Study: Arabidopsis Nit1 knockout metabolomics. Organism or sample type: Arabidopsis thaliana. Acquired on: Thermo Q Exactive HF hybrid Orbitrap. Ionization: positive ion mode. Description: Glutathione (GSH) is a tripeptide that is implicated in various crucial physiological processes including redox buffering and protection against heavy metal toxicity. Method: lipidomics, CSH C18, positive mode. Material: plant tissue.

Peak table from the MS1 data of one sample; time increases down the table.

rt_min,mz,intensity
5.06,199.151,8.1e5
5.06,695.614,6.0e5
5.06,779.568,5.5e5
5.07,925.533,3.2e6
5.07,603.535,1.1e6
5.07,903.564,1.1e6
5.07,712.492,6.4e5
5.08,214.102,1.2e6
5.09,131.163,1.4e6
5.09,301.141,8.1e5
5.09,615.246,8.0e5
5.09,824.626,2.2e6
5.09,324.217,2.1e6
5.09,236.168,1.6e6
5.09,300.145,8.6e5
5.09,281.165,6.2e5
5.09,478.390,6.1e5
5.09,554.464,6.1e5
5.09,761.202,5.6e5
5.09,200.074,5.4e5
5.10,744.555,4.5e6
5.10,339.290,1.4e6
5.10,817.524,1.3e6
5.10,965.618,1.0e6
5.10,823.605,8.5e5
5.10,187.062,8.1e5
5.11,738.505,3.5e6
5.11,429.373,1.0e6
5.11,586.438,6.7e5
5.11,217.089,1.2e6
5.13,924.270,7.5e5
5.13,716.870,7.1e5
5.13,179.133,4.8e6
5.13,179.378,3.2e6
5.13,179.383,2.0e6
5.13,803.629,6.8e5
5.14,554.515,2.7e6
5.14,717.467,1.6e6
5.14,717.431,7.8e5
5.15,216.095,9.2e5
5.15,304.211,9.0e5
5.15,160.023,6.1e5
5.16,219.048,7.2e5
5.16,784.990,5.6e5
5.16,922.643,8.6e5
5.17,196.149,4.6e6
5.17,923.518,4.1e6
5.17,196.394,3.3e6
5.17,196.399,2.2e6
5.17,413.802,1.2e6
5.17,196.650,5.3e5
5.18,806.568,5.1e6
5.18,840.587,5.0e6
5.18,184.073,1.1e6
5.18,895.522,7.4e5
5.18,335.258,1.1e6
5.20,556.531,3.8e6
5.21,619.530,4.3e6
5.21,827.564,2.0e6
5.21,690.508,1.4e6
5.21,580.494,1.1e6
5.21,800.655,1.1e6
5.21,165.091,1.1e6
5.21,601.519,1.0e6
5.21,801.550,8.5e5
5.21,868.645,8.3e5
5.21,714.507,8.0e5
5.21,643.531,7.7e5
5.21,688.492,5.7e5
5.21,185.631,5.7e5
5.21,854.627,5.5e5
5.21,236.168,1.9e6
5.21,392.778,1.9e6
5.21,341.305,1.5e6
5.21,816.651,1.2e6
5.21,778.596,1.1e6
5.21,747.608,1.1e6
5.21,986.679,1.1e6
5.21,995.633,9.4e5
5.21,892.652,9.2e5
5.21,931.508,8.9e5
5.21,991.635,8.1e5
5.21,894.622,7.7e5
5.21,695.613,7.3e5
5.21,478.390,6.9e5
5.21,903.565,6.7e5
5.21,517.486,5.8e5
5.21,615.551,5.4e5
5.22,885.554,5.0e6
5.22,749.534,2.7e6
5.22,226.877,2.2e6
5.22,227.127,1.6e6
5.22,226.884,1.5e6
5.22,650.589,1.1e6
5.22,227.134,1.1e6
5.25,836.637,9.4e5
5.26,906.516,2.8e6
5.26,994.628,1.1e6
5.27,214.080,1.2e6
5.29,771.517,2.7e6
5.29,826.596,1.4e6
5.29,907.417,1.2e6
5.29,907.438,7.6e5
5.29,965.617,7.2e5
5.29,188.055,5.4e5
5.29,948.662,2.4e6
5.29,484.452,1.4e6
5.29,921.505,6.4e5
5.30,953.617,4.1e6
5.30,953.530,2.5e6
5.30,800.656,2.0e6
5.30,765.618,1.9e6
5.30,814.560,1.9e6
5.30,747.611,1.3e6
5.30,794.566,1.2e6
5.30,575.504,9.1e5
5.30,695.465,7.7e5
5.30,792.563,7.4e5
5.30,744.600,5.6e5
5.30,712.493,5.6e5
5.30,688.492,5.5e5
5.30,788.546,5.4e5
5.31,704.523,4.7e6
5.31,905.580,4.4e6
5.31,580.494,4.1e6
5.31,690.508,2.6e6
5.31,887.568,2.6e6
5.31,758.570,2.5e6
5.31,746.574,1.9e6
5.31,714.507,1.4e6
5.31,185.637,1.3e6
5.31,601.519,1.2e6
5.31,585.450,1.0e6
5.31,611.465,9.0e5
5.31,185.882,9.0e5
5.31,903.565,6.2e5
5.31,866.591,5.7e5
5.31,756.554,2.3e6
5.31,185.631,2.0e6
5.31,888.629,1.1e6
5.31,769.489,6.3e5
5.31,185.887,5.8e5
5.32,606.510,3.6e6
5.32,436.342,6.8e5
5.33,324.217,2.5e6
5.33,889.512,2.2e6
5.33,747.576,7.3e5
5.33,820.585,5.3e5
5.33,789.550,4.7e6
5.33,216.095,1.0e6
5.33,685.554,8.7e5
5.34,214.102,1.2e6
5.34,214.099,8.7e5
5.35,141.001,4.0e6
5.35,786.505,5.8e5
5.35,406.794,1.9e6
5.36,445.368,2.6e6
5.36,301.141,1.7e6
5.36,812.580,1.4e6
5.37,478.390,6.5e5
5.38,484.452,1.6e6
5.38,551.504,1.6e6
5.38,209.081,6.2e5
5.38,815.566,2.4e6
5.38,751.534,2.2e6
5.38,423.399,1.5e6
5.38,512.483,6.9e5
5.40,669.559,3.1e6
5.40,567.420,1.3e6
5.40,441.410,6.7e5
5.40,723.521,6.4e5
5.40,660.559,4.6e6
5.40,664.603,4.0e6
5.40,615.499,3.6e6
5.40,810.609,3.3e6
5.40,745.593,2.0e6
5.40,522.598,1.8e6
5.40,692.637,1.7e6
5.40,659.537,1.5e6
5.40,538.520,1.4e6
5.40,653.455,1.1e6
5.40,158.128,9.6e5
5.40,597.489,9.4e5
5.40,691.615,8.0e5
5.40,335.259,7.7e5
5.40,158.132,6.3e5
5.40,923.518,5.9e5
5.40,217.195,5.9e5
5.40,806.532,5.7e5
5.40,798.641,5.5e5
5.40,339.305,5.3e5
5.43,788.626,5.2e6
5.43,773.533,2.1e6
5.43,626.573,1.0e6
5.43,684.557,5.7e5
5.43,190.143,4.6e6
5.43,190.149,3.1e6
5.43,190.394,2.1e6
5.43,190.399,1.3e6
5.43,489.395,9.2e5
5.43,184.074,8.8e5
5.45,577.520,1.7e6
5.45,761.652,9.4e5
5.45,732.547,8.1e5
5.45,610.542,6.1e5
5.46,337.274,4.9e6
5.46,593.514,3.6e6
5.46,311.258,3.1e6
5.46,800.622,2.3e6
5.46,193.145,1.2e6
5.46,755.567,7.4e5
5.46,193.151,7.3e5
5.46,263.237,6.6e5
5.46,745.667,6.3e5
5.46,193.396,5.3e5
5.47,756.554,1.4e6
5.47,793.524,9.5e5
5.48,477.446,9.3e5
5.50,512.483,4.0e6
5.50,1194.819,2.9e6
5.50,809.587,7.1e5
5.50,578.513,6.0e5
5.50,854.591,5.8e5
5.51,556.531,3.4e6
5.52,214.080,1.6e6
5.52,366.264,1.3e6
5.52,601.519,5.5e5
5.53,619.530,6.4e5
5.54,929.505,2.0e6
5.54,594.510,1.4e6
5.54,692.523,6.1e5
5.55,800.656,5.9e5
5.55,810.626,5.0e6
5.55,552.433,1.7e6
5.55,553.437,1.1e6
5.55,824.642,9.8e5
5.55,563.467,9.0e5
5.55,840.657,8.7e5
5.56,723.521,2.4e6
5.56,768.579,2.3e6
5.57,214.102,1.1e6
5.57,214.074,5.9e5
5.58,809.085,1.4e6
5.58,876.572,6.5e5
5.58,1190.892,5.3e5
5.59,196.653,3.5e6
5.59,196.897,2.7e6
5.59,797.591,2.1e6
5.59,196.903,1.7e6
5.59,964.685,1.2e6
5.59,184.074,6.8e5
5.59,341.306,6.1e5
5.60,824.557,6.1e5
5.62,814.624,1.8e6
5.62,131.163,1.5e6
5.63,967.634,5.2e6
5.63,740.517,1.2e6
5.64,902.649,3.0e6
5.64,680.599,1.6e6
5.64,834.221,9.1e5
5.64,835.222,8.1e5
5.64,838.558,8.0e5
5.64,836.219,7.0e5
5.65,131.163,1.4e6
5.65,998.289,1.2e6
5.65,834.600,1.0e6
5.65,765.618,9.2e5
5.65,828.688,8.9e5
5.65,868.644,7.4e5
5.65,765.550,7.3e5
5.65,819.539,6.9e5
5.65,436.343,6.7e5
5.65,258.098,6.7e5
5.65,702.583,5.8e5
5.65,325.221,5.7e5
5.65,610.185,5.6e5
5.65,662.588,5.3e5
5.65,619.530,1.6e6
5.66,414.373,5.5e5
5.67,156.113,1.0e6
5.67,692.637,9.8e5
5.67,664.604,3.0e6
5.67,805.612,2.1e6
5.68,629.567,5.4e6
5.68,669.559,2.7e6
5.68,929.617,8.2e5
5.68,693.639,7.2e5
5.68,685.556,6.5e5
5.68,656.583,5.5e5
5.68,748.584,5.3e5
5.69,413.267,7.4e5
5.71,301.141,3.0e6
5.71,131.163,1.1e6
5.71,891.528,4.6e6
5.71,829.582,2.0e6
5.71,550.448,1.1e6
5.71,905.580,1.1e6
5.71,824.625,1.0e6
5.71,913.510,5.7e5
5.71,667.545,5.3e5
5.72,774.255,8.5e5
5.72,627.551,8.2e5
5.73,812.693,2.8e6
5.74,151.076,1.8e6
5.74,887.568,1.4e6
5.74,766.653,1.4e6
5.74,791.623,1.3e6
5.74,811.673,1.1e6
5.74,587.339,6.9e5
5.74,805.588,6.0e5
5.75,814.631,2.7e6
5.75,767.632,2.5e6
5.75,828.656,1.8e6
5.75,850.639,1.5e6
5.75,788.519,8.6e5
5.75,901.549,6.0e5
5.76,766.537,5.0e6
5.76,758.570,9.4e5
5.76,896.674,5.7e5
5.77,532.440,3.5e6
5.77,515.413,9.7e5
5.78,800.617,1.1e6
5.78,760.586,1.1e6
5.78,791.566,9.4e5
5.78,919.559,7.2e5
5.79,540.536,1.8e6
5.79,214.080,1.5e6
5.79,834.600,5.6e5
5.79,214.074,5.3e5
5.79,214.102,1.3e6
5.79,232.120,1.3e6
5.79,236.074,9.2e5
5.81,993.650,1.6e6
5.81,770.571,1.5e6
5.81,868.608,1.1e6
5.81,851.642,9.5e5
5.81,988.695,5.9e5
5.82,842.592,4.0e6
5.82,451.358,2.0e6
5.82,747.608,8.1e5
5.82,413.267,6.8e5
5.83,236.168,1.8e6
5.83,885.554,1.7e6
5.83,300.145,1.4e6
5.83,864.574,1.2e6
5.83,551.426,1.1e6
5.83,206.090,9.4e5
5.83,659.538,8.3e5
5.83,503.410,8.0e5
5.83,619.545,7.9e5
5.83,478.390,7.4e5
5.83,805.614,7.0e5
5.83,680.598,6.4e5
5.83,654.583,6.0e5
5.83,765.619,5.7e5
5.85,228.105,6.4e5
5.86,789.617,4.7e6
5.86,723.520,2.8e6
5.86,573.488,2.8e6
5.86,629.455,2.5e6
5.86,335.258,2.3e6
5.86,313.274,2.3e6
5.86,152.128,1.7e6
5.86,152.132,1.1e6
5.86,617.515,9.7e5
5.86,740.548,8.2e5
5.86,159.011,7.5e5
5.86,209.081,6.9e5
5.86,152.379,6.6e5
5.86,713.624,6.1e5
5.86,153.367,5.9e5
5.86,671.440,5.5e5
5.86,766.653,5.3e5
5.86,767.634,9.8e5
5.86,662.573,8.3e5
5.87,1165.007,9.7e5
5.88,233.112,7.0e5
5.89,214.102,1.1e6
5.90,165.861,3.3e6
5.90,574.518,3.3e6
5.90,736.544,2.8e6
5.90,165.865,2.1e6
5.90,170.117,1.5e6
5.90,166.111,1.4e6
5.90,800.616,1.4e6
5.90,722.533,1.4e6
5.90,607.392,1.3e6
5.90,731.492,1.2e6
5.90,856.608,1.0e6
5.90,170.122,9.9e5
5.90,701.410,9.8e5
5.90,848.506,9.7e5
5.90,166.116,9.5e5
5.90,792.606,9.2e5
5.90,812.580,9.0e5
5.90,748.593,8.7e5
5.90,754.558,7.8e5
5.90,187.636,6.7e5
5.90,170.368,6.5e5
5.90,706.497,5.3e5
